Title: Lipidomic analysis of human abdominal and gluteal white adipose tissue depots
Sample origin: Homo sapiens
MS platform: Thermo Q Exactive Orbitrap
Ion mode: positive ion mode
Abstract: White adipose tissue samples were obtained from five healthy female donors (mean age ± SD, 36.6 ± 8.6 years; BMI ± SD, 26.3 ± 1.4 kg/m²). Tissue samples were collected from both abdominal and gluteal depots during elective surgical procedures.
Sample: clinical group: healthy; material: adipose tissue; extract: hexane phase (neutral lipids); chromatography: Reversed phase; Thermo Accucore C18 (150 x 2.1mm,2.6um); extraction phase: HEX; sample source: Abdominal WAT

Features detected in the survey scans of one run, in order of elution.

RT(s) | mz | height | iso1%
1414 | 1141.7880 | 6.0e5 | 69
1414 | 768.7081 | 4.3e5 | -
1414 | 424.3640 | 4.0e5 | -
1414 | 1063.7703 | 3.2e5 | 72
1414 | 989.9327 | 2.6e5 | -
1414 | 766.6550 | 2.6e5 | -
1414 | 889.8052 | 2.2e5 | -
1414 | 577.5565 | 1.9e5 | -
1414 | 259.1327 | 1.6e5 | -
1414 | 401.2173 | 1.5e5 | -
1414 | 612.1847 | 1.2e5 | -
1414 | 270.9778 | 1.2e5 | -
1417 | 1022.7913 | 6.7e5 | 51
1417 | 1004.9160 | 5.5e5 | 61
1417 | 997.7843 | 4.8e5 | 62
1417 | 836.7712 | 4.5e5 | -
1417 | 544.4583 | 4.5e5 | 50
1417 | 610.5417 | 3.6e5 | -
1417 | 350.3268 | 3.0e5 | -
1417 | 766.6931 | 2.6e5 | -
1417 | 251.0004 | 1.7e5 | -
1417 | 644.4960 | 1.7e5 | -
1419 | 603.5353 | 1.4e6 | 45
1419 | 1156.0308 | 9.0e5 | -
1419 | 1181.0438 | 5.5e5 | -
1419 | 902.8538 | 3.5e5 | 65
1419 | 967.8901 | 3.3e5 | -
1419 | 1133.9667 | 3.1e5 | -
1419 | 834.7565 | 2.5e5 | 77
1419 | 601.5216 | 2.5e5 | -
1419 | 654.3330 | 2.2e5 | -
1419 | 308.2798 | 1.9e5 | -
1419 | 750.6236 | 1.6e5 | -
1422 | 824.8076 | 1.5e6 | 59
1422 | 447.2791 | 4.3e5 | -
1422 | 1159.9812 | 3.8e5 | -
1422 | 919.8132 | 2.9e5 | -
1422 | 1183.0508 | 2.5e5 | -
1422 | 921.8266 | 2.0e5 | -
1422 | 764.6413 | 1.7e5 | -
1425 | 998.9117 | 1.4e6 | 85
1425 | 942.8857 | 1.2e6 | 56
1425 | 1129.0126 | 9.1e5 | 83
1425 | 977.8519 | 6.7e5 | 77
1425 | 838.7856 | 5.4e5 | -
1425 | 822.7924 | 4.7e5 | -
1425 | 584.4742 | 2.0e5 | -
1425 | 862.7507 | 1.5e5 | -
1425 | 420.3197 | 1.5e5 | -
1425 | 954.8418 | 1.3e5 | -
1425 | 918.8069 | 1.3e5 | -
1427 | 1048.7841 | 7.3e5 | 49
1427 | 1102.9964 | 6.4e5 | 90
1427 | 930.7798 | 5.2e5 | -
1427 | 284.3315 | 2.9e5 | -
1427 | 584.5259 | 2.5e5 | -
1427 | 399.2514 | 2.5e5 | -
1427 | 268.3002 | 1.8e5 | -
1427 | 439.3834 | 1.7e5 | -
1427 | 1184.7600 | 1.7e5 | -
1427 | 530.4055 | 1.6e5 | -
1427 | 536.1666 | 1.4e5 | -
1430 | 906.9969 | 1.2e6 | -
1430 | 907.0237 | 7.5e5 | -
1430 | 517.4305 | 4.2e5 | -
1430 | 972.7633 | 2.6e5 | -
1430 | 794.7948 | 2.3e5 | -
1430 | 571.4622 | 2.3e5 | -
1430 | 585.5287 | 1.8e5 | -
1430 | 313.3663 | 1.7e5 | -
1433 | 969.7642 | 1.1e6 | 62
1433 | 978.9072 | 7.5e5 | 79
1433 | 341.3055 | 3.2e5 | -
1433 | 1076.9780 | 2.3e5 | -
1433 | 283.1753 | 1.9e5 | -
1433 | 401.2176 | 1.8e5 | -
1433 | 778.6571 | 1.7e5 | -
1433 | 888.7662 | 1.7e5 | -
1433 | 597.4412 | 1.3e5 | -
1435 | 1155.0279 | 1.1e6 | -
1435 | 1047.7808 | 1.1e6 | -
1435 | 996.7804 | 8.4e5 | -
1435 | 1115.7687 | 6.4e5 | 83
1435 | 378.2490 | 4.8e5 | -
1435 | 907.0749 | 4.3e5 | -
1435 | 1105.7357 | 3.2e5 | -
1435 | 911.8987 | 2.6e5 | -
1435 | 312.3263 | 1.6e5 | -
1438 | 940.8698 | 9.8e5 | 58
1438 | 464.3590 | 3.3e5 | -
1438 | 905.9533 | 3.2e5 | -
1438 | 1037.7505 | 3.0e5 | 63
1438 | 1183.7562 | 3.0e5 | -
1438 | 1132.7599 | 2.5e5 | -
1438 | 629.5545 | 2.2e5 | -
1438 | 640.5862 | 2.0e5 | -
1438 | 611.1863 | 1.6e5 | -
1441 | 867.7794 | 1.2e6 | 60
1441 | 862.7872 | 4.7e5 | 73
1441 | 330.2643 | 1.3e5 | -
1443 | 824.8085 | 1.4e6 | 60
1443 | 873.8273 | 7.3e5 | 57
1443 | 967.8077 | 2.8e5 | -
1443 | 829.7640 | 2.5e5 | -
1443 | 798.7462 | 1.7e5 | -
1446 | 592.5753 | 9.3e5 | 20
1446 | 614.4842 | 2.9e5 | -
1446 | 1038.9406 | 1.9e5 | -
1446 | 344.2282 | 1.6e5 | -
1446 | 1160.9880 | 1.5e5 | -
1449 | 1021.7640 | 6.4e5 | 55
1449 | 977.8517 | 6.3e5 | -
1449 | 551.5045 | 4.2e5 | 51
1449 | 810.7545 | 3.5e5 | -
1449 | 1143.0266 | 2.6e5 | 65
1449 | 1133.9671 | 2.5e5 | 68
1449 | 364.3425 | 1.6e5 | -
1449 | 819.7291 | 1.3e5 | -
1451 | 880.9063 | 1.3e6 | 49
1451 | 943.7470 | 5.4e5 | 73
1451 | 923.8045 | 5.0e5 | -
1451 | 924.8078 | 4.7e5 | -
1451 | 1089.7507 | 4.2e5 | 59
1451 | 952.8905 | 4.1e5 | 66
1451 | 680.4816 | 3.9e5 | -
1451 | 987.0175 | 2.3e5 | -
1451 | 728.5170 | 2.1e5 | -
1451 | 265.1803 | 1.7e5 | -
1451 | 265.2165 | 1.5e5 | -
1454 | 841.7631 | 5.1e5 | 57
1454 | 1183.0596 | 4.9e5 | 90
1454 | 1017.8823 | 4.7e5 | 79
1454 | 1169.0427 | 1.8e5 | -
1454 | 626.2360 | 1.4e5 | -
1456 | 488.3956 | 5.5e5 | -
1456 | 950.8981 | 4.7e5 | -
1456 | 552.4116 | 4.3e5 | -
1456 | 563.5411 | 2.6e5 | -
1456 | 864.7653 | 2.6e5 | -
1456 | 593.5507 | 2.0e5 | -
1456 | 1117.0123 | 1.8e5 | -
1459 | 847.8125 | 1.3e6 | 69
1459 | 942.8854 | 9.9e5 | 74
1459 | 612.5573 | 7.4e5 | -
1459 | 920.7689 | 3.0e5 | -
1459 | 937.7801 | 2.9e5 | -
1459 | 916.7908 | 2.3e5 | -
1459 | 920.9418 | 1.8e5 | -
1459 | 770.8512 | 1.6e5 | -
1459 | 644.4951 | 1.3e5 | -
1462 | 941.7944 | 8.6e5 | 80
1462 | 968.9022 | 5.5e5 | 75
1462 | 993.8100 | 3.2e5 | -
1462 | 1067.0114 | 2.4e5 | 80
1462 | 870.7580 | 2.1e5 | -
1462 | 483.4095 | 2.1e5 | -
1462 | 493.1226 | 1.8e5 | -
1462 | 523.4730 | 1.5e5 | -
1464 | 897.7873 | 1.4e6 | 87
1464 | 1188.0146 | 2.0e5 | 75
1467 | 878.8553 | 1.5e6 | 62
1467 | 626.8449 | 1.3e5 | -
1470 | 1157.0419 | 1.2e6 | 82
1470 | 960.9764 | 6.7e5 | 71
1470 | 1161.9989 | 5.1e5 | 81
1470 | 961.0276 | 2.7e5 | 67
1472 | 1033.8382 | 8.4e5 | 57
1472 | 904.8709 | 4.7e5 | 73
1472 | 1105.0092 | 3.6e5 | 66
1472 | 1040.9974 | 2.8e5 | 80
1472 | 1023.8095 | 2.3e5 | -
1472 | 1101.8277 | 2.3e5 | 77
1472 | 1169.8151 | 1.8e5 | -
1472 | 772.5439 | 1.3e5 | -
1472 | 750.6256 | 1.2e5 | -
1475 | 821.7956 | 6.7e5 | 52
1475 | 661.6127 | 3.7e5 | 53
1475 | 1050.8249 | 2.4e5 | 66
1475 | 1032.9539 | 2.2e5 | -
1475 | 1109.9638 | 1.6e5 | -
1475 | 365.1060 | 1.5e5 | -
1475 | 308.2798 | 1.5e5 | -
1475 | 1007.8891 | 1.4e5 | -
1475 | 376.2698 | 1.3e5 | -
1475 | 600.5210 | 1.1e5 | -
1475 | 429.3733 | 1.1e5 | -
1478 | 1007.8387 | 1.1e6 | -
1478 | 917.8745 | 1.0e6 | -
1478 | 859.7537 | 4.4e5 | -
1478 | 975.8698 | 2.7e5 | -
1478 | 1026.9388 | 2.4e5 | 77
1478 | 867.8215 | 2.2e5 | -
1478 | 313.3663 | 1.5e5 | -
1480 | 970.9157 | 9.8e5 | 73
1480 | 921.8256 | 5.0e5 | 60
1480 | 949.8558 | 4.9e5 | 79
1480 | 915.7782 | 4.1e5 | -
1480 | 1135.9800 | 3.8e5 | 92
1480 | 586.5421 | 1.6e5 | -
1483 | 1131.0252 | 8.8e5 | 80
